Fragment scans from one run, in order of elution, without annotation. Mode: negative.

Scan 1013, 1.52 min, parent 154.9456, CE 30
strong (>30%): 154.946
weak (<5%): 154.915

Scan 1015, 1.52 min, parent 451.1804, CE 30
strong (>30%): 154.946 172.956 277.217
weak (<5%): 82.109 222.781 288.010

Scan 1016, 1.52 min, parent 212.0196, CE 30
strong (>30%): 141.000 146.096 148.111
medium (5-30%): 92.049 136.042 156.010 198.929

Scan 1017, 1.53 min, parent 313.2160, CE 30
strong (>30%): 313.216
weak (<5%): 274.881

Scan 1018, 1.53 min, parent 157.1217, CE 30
strong (>30%): 157.122
medium (5-30%): 113.925
weak (<5%): 93.052 96.975 113.096 139.978

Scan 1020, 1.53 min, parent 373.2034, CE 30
strong (>30%): 277.216
weak (<5%): 111.398 201.261 331.265

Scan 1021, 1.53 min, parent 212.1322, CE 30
strong (>30%): 141.000 146.096 148.111
medium (5-30%): 92.049 136.042 156.011

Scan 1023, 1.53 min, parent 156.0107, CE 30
strong (>30%): 92.049 156.011
weak (<5%): 78.972 79.979

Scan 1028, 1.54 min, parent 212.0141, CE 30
strong (>30%): 141.000 146.096 148.111
medium (5-30%): 92.049 136.042 156.011

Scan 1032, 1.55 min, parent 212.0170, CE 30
strong (>30%): 92.049 141.000 146.096 148.111
medium (5-30%): 134.026 136.042 156.010

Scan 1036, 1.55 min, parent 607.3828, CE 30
strong (>30%): 113.023 607.383
medium (5-30%): 75.007 85.028 95.012 99.007 149.059 175.023 176.083 431.352
weak (<5%): 71.012 89.023 117.018 198.100 415.490 546.683 549.102

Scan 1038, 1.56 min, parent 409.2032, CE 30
strong (>30%): 313.216
medium (5-30%): 391.233
weak (<5%): 283.241 327.233

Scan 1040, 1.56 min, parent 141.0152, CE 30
strong (>30%): 76.762 87.034 95.161 102.268 141.018

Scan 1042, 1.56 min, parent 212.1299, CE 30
strong (>30%): 92.049 141.000 146.096 148.111
medium (5-30%): 134.026 136.042 156.011 212.133

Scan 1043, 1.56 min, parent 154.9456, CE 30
strong (>30%): 154.946
weak (<5%): 71.987 89.696 111.329 117.796

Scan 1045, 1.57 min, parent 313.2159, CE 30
strong (>30%): 313.216
weak (<5%): 197.159

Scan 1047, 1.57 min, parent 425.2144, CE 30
strong (>30%): 197.611 283.241 327.231
medium (5-30%): 97.478 185.738 350.453

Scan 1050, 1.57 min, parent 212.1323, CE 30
strong (>30%): 92.049 141.000 146.096 148.111
medium (5-30%): 136.042 156.011 198.240

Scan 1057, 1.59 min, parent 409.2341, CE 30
strong (>30%): 283.241 327.231 409.235
medium (5-30%): 229.195 313.216 391.231
weak (<5%): 327.187

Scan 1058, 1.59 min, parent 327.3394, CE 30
strong (>30%): 283.242
medium (5-30%): 135.116 229.195
weak (<5%): 107.085 121.100 133.100 147.116 149.132 161.132 163.147 175.147 177.164 191.179 203.180 249.185 309.219

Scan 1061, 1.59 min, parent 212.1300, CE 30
strong (>30%): 141.000 146.096 148.111
medium (5-30%): 92.049 136.042 156.011

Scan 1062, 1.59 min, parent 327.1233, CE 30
strong (>30%): 283.242
medium (5-30%): 177.163 229.196
weak (<5%): 107.085 119.085 121.100 133.100 135.117 149.973 161.132 163.147 175.147 249.184 255.209 283.277

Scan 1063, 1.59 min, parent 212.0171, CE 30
strong (>30%): 141.000 146.096 148.111
medium (5-30%): 92.049 136.042 156.010

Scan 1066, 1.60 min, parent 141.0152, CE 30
strong (>30%): 77.313 98.519 132.817

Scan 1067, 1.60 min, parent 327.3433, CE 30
strong (>30%): 283.242
medium (5-30%): 135.116 229.195
weak (<5%): 107.085 121.100 133.101 175.147 249.184 283.277 304.217

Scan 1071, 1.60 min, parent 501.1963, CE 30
strong (>30%): 154.946 172.956 327.232
medium (5-30%): 283.244
weak (<5%): 84.992 108.009 357.378 387.850 475.174

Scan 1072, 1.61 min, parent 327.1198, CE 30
strong (>30%): 283.242
medium (5-30%): 135.116 229.196
weak (<5%): 107.085 119.085 121.101 133.101 147.116 161.132 177.163 249.185

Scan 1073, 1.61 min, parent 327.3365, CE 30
strong (>30%): 283.242
medium (5-30%): 135.116 229.194
weak (<5%): 107.085 117.069 121.100 133.101 149.132 175.147 177.163 191.179 203.111 203.179 249.185 283.278

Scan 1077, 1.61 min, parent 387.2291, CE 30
strong (>30%): 90.866 120.998 241.202 304.221

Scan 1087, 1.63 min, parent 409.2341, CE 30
strong (>30%): 283.241 327.231 391.233 409.236
medium (5-30%): 229.194 313.216
weak (<5%): 111.008 193.038 289.339 327.274 406.192

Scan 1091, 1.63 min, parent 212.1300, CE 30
strong (>30%): 92.049 141.000 146.096 148.111
medium (5-30%): 136.042 156.011

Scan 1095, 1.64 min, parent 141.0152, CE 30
strong (>30%): 79.295 80.378 106.302 112.206 141.019

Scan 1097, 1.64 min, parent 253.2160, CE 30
strong (>30%): 253.216
weak (<5%): 253.152

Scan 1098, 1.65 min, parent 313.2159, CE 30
strong (>30%): 313.216
weak (<5%): 78.302

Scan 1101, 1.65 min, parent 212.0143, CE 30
strong (>30%): 92.049 146.096 148.112
medium (5-30%): 134.027 136.042 141.000 156.011

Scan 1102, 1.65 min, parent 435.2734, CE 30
strong (>30%): 152.994 183.046 252.918 270.925 370.863 392.850
medium (5-30%): 233.784

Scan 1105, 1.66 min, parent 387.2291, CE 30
strong (>30%): 74.780 96.345 201.591 201.609

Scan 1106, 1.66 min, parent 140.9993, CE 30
strong (>30%): 70.170 98.954 106.167 114.329

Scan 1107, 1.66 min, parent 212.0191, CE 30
strong (>30%): 141.000 146.096 148.111
medium (5-30%): 92.049 134.026 136.042 156.011

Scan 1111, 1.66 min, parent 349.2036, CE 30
strong (>30%): 253.216

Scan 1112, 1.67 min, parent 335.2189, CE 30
strong (>30%): 253.216
medium (5-30%): 335.219
weak (<5%): 161.023

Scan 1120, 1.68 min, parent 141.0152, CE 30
strong (>30%): 78.939 90.526 96.286 109.258 141.019

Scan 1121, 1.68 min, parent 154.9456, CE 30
strong (>30%): 154.946

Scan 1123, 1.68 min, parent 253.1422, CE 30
strong (>30%): 253.216
weak (<5%): 253.137 253.152 253.265 253.278

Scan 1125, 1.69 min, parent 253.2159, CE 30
strong (>30%): 253.216
weak (<5%): 198.928

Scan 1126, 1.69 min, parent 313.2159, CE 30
strong (>30%): 313.216
weak (<5%): 78.302

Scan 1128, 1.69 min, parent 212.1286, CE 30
strong (>30%): 92.049 141.000 146.096 148.111
medium (5-30%): 136.042 156.011 212.131
weak (<5%): 134.027

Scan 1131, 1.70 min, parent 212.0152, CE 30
strong (>30%): 92.049 141.000 146.096 148.111
medium (5-30%): 136.042 156.011

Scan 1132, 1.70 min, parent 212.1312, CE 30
strong (>30%): 92.049 141.000 146.096 148.111
medium (5-30%): 134.026 136.042 156.011 212.134

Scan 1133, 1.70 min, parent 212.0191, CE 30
strong (>30%): 92.049 141.000 146.096 148.111
medium (5-30%): 134.027 136.042 156.011

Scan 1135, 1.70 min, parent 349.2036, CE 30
strong (>30%): 253.216
weak (<5%): 197.713

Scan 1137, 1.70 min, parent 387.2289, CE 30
strong (>30%): 83.950 285.691 316.303

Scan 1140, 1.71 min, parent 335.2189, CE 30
strong (>30%): 253.216
medium (5-30%): 335.219
weak (<5%): 161.022

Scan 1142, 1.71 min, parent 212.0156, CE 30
strong (>30%): 141.000 146.096 148.111
medium (5-30%): 92.049 136.042 156.011

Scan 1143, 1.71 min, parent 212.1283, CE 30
strong (>30%): 92.049 141.000 146.096 148.111
medium (5-30%): 136.042 156.011

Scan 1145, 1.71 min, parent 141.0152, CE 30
strong (>30%): 110.053

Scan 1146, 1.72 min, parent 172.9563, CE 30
strong (>30%): 154.946
medium (5-30%): 172.956

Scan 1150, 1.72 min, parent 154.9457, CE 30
strong (>30%): 154.946
weak (<5%): 72.991 95.861 131.981 133.130

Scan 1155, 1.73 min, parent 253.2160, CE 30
strong (>30%): 253.216
weak (<5%): 199.097

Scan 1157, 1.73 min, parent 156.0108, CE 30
strong (>30%): 92.049 156.011
weak (<5%): 72.066 78.972 79.980

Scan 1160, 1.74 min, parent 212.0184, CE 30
strong (>30%): 92.049 141.000 146.096 148.111
medium (5-30%): 136.042 156.011

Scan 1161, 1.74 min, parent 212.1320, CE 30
strong (>30%): 92.049 141.000 146.096 148.111
medium (5-30%): 134.026 136.042 156.011

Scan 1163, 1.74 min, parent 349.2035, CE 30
strong (>30%): 253.216
weak (<5%): 253.247

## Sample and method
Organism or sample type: Homo sapiens
Mass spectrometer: Thermo Q Exactive Plus Orbitrap
Time: time point 12
Material: jejunum lumen supernatant
Method: CSH, negative mode
This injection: factor: Time point 12
Study: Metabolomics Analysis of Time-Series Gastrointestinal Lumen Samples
